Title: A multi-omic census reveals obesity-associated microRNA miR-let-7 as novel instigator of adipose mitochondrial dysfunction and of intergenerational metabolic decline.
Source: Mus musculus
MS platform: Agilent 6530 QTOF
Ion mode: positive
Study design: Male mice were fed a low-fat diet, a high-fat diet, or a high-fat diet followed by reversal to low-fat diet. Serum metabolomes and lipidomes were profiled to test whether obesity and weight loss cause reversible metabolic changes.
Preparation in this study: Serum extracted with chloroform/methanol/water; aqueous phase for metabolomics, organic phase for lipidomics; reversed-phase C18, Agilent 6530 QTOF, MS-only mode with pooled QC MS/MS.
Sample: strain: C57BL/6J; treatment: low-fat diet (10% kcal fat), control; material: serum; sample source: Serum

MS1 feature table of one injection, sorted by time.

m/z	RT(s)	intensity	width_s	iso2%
90.008	148	8.0e2	6	-
315.998	149	2.8e3	4	-
116.976	149	1.6e3	99	-
924.015	149	2.1e3	63	-
156.045	149	1.5e3	10	-
131.068	149	8.5e2	3	-
181.986	149	7.9e2	8	-
130.047	149	1.3e3	5	-
469.106	150	1.5e3	4	-
142.965	150	9.6e2	8	-
152.027	150	7.3e2	2	-
209.041	150	2.4e3	2	-
389.130	150	1.6e3	3	-
102.013	151	3.9e3	74	-
144.065	151	3.9e3	3	-
119.071	151	3.5e3	3	-
103.039	151	3.2e3	4	-
147.069	151	3.2e3	3	-
209.038	151	2.1e3	3	-
87.045	151	1.3e3	3	-
131.931	151	1.2e3	9	-
183.100	151	8.5e2	4	-
60.045	151	8.2e2	3	-
195.992	151	7.3e2	4	-
218.993	151	1.5e3	4	-
218.996	152	1.6e3	4	-
139.970	152	8.4e2	2	-
235.047	152	2.3e3	4	-
133.091	152	1.8e3	4	-
367.151	152	7.0e2	3	-
133.088	152	2.3e3	4	-
45.035	152	1.4e3	3	-
95.026	152	1.0e3	3	-
205.017	152	8.1e2	3	-
193.928	152	7.4e2	14	-
110.014	153	1.2e3	2	-
196.154	153	7.6e2	2	-
180.989	153	9.9e2	12	-
131.929	154	1.2e3	11	-
96.961	154	9.5e2	17	-
203.053	154	1.4e3	7	-
223.990	154	1.4e3	4	-
194.114	154	1.2e3	3	-
116.071	154	9.2e2	10	-
133.926	154	7.6e2	3	-
158.963	155	4.2e3	44	-
139.965	155	1.3e3	18	-
98.982	155	1.2e3	3	-
159.967	155	9.5e2	22	-
180.992	155	8.9e2	3	-
263.077	155	1.4e3	30	-
61.039	155	7.5e2	7	-
419.314	155	9.3e2	9	-
207.988	155	8.2e2	7	-
140.068	156	3.3e3	4	-
147.077	156	1.0e3	7	-
174.032	156	8.4e2	3	-
90.508	156	1.5e3	23	-
224.129	156	9.6e2	3	-
109.076	156	8.4e2	41	-
108.962	156	7.8e2	6	-
136.051	156	1.7e3	5	-
181.988	156	7.9e2	3	-
146.074	157	9.2e2	4	-
130.045	157	8.9e2	5	-
182.094	157	8.5e2	4	-
140.965	157	7.5e2	9	-
127.039	157	7.3e2	7	-
152.025	158	9.4e2	4	-
181.985	158	8.2e2	1	-
113.963	158	9.8e2	22	-
147.074	158	7.1e2	2	-
236.941	158	6.9e2	4	-
144.034	159	9.7e2	5	-
149.988	159	9.0e2	12	-
223.990	159	9.6e2	2	-
61.065	160	1.6e3	5	-
101.078	160	1.0e3	16	-
43.055	160	3.4e3	4	-
195.994	160	1.2e3	7	-
327.192	160	2.3e3	4	-
194.118	160	1.0e3	18	-
197.998	160	8.5e2	11	-
42.035	161	2.7e3	4	-
178.216	161	9.8e2	4	-
117.056	161	8.1e2	5	-
193.098	161	8.0e2	4	-
416.121	161	2.0e3	7	-
84.081	162	3.5e3	4	-
290.161	162	3.2e3	7	-
221.092	162	1.6e3	4	-
115.057	162	1.4e3	5	-
142.059	162	1.3e3	6	-
199.085	162	1.0e3	3	-
147.074	162	7.6e2	2	-
183.990	162	9.1e2	3	-
417.118	162	3.5e3	7	-
133.058	162	1.1e3	4	-
383.201	162	7.6e2	4	-
98.984	163	2.0e3	17	-
